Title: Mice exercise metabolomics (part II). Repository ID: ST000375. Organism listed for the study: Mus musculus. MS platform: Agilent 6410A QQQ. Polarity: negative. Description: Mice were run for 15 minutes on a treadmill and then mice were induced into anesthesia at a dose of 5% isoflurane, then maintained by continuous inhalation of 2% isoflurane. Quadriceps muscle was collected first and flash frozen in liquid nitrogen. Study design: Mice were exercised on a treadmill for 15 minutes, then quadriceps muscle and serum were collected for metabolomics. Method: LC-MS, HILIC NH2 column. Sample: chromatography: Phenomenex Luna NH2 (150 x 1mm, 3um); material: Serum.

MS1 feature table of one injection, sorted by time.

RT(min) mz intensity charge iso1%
9.70 88.041 1.4e3 - -
9.70 130.061 1.2e3 - -
9.70 392.960 9.8e2 - -
9.70 230.985 9.0e2 - -
9.70 544.271 8.8e2 - -
9.70 278.112 8.8e2 - -
9.70 194.908 8.5e2 - -
9.72 201.057 2.3e3 - -
9.72 216.073 1.1e3 - -
9.72 311.075 8.3e2 - -
9.73 308.086 1.2e3 - -
9.73 323.098 1.1e3 - -
9.73 310.081 8.1e2 - -
9.75 419.088 2.6e3 1 25
9.75 269.978 2.0e3 - -
9.75 212.021 2.0e3 - -
9.75 192.998 2.0e3 - -
9.75 136.892 1.2e3 - -
9.77 405.070 2.9e3 1 33
9.77 205.018 1.9e3 - -
9.77 289.985 9.4e2 - -
9.78 404.073 9.0e2 - -
9.83 92.929 9.5e2 - -
9.83 188.169 8.6e2 - -
9.90 199.805 1.6e3 - -
9.90 315.111 8.3e2 - -
9.92 195.811 2.2e3 - -
9.93 373.006 8.8e2 - -
9.93 171.141 8.8e2 - -
9.95 146.983 3.2e3 - -
9.95 295.034 1.8e3 - -
9.95 217.012 1.7e3 - -
9.95 130.990 1.1e3 - -
9.97 197.808 2.9e3 - -
9.97 126.004 9.7e2 - -
9.98 162.841 1.4e3 - -
9.98 416.167 9.3e2 - -
9.98 129.018 9.1e2 - -
9.98 476.155 8.8e2 - -
10.00 371.006 1.2e3 - -
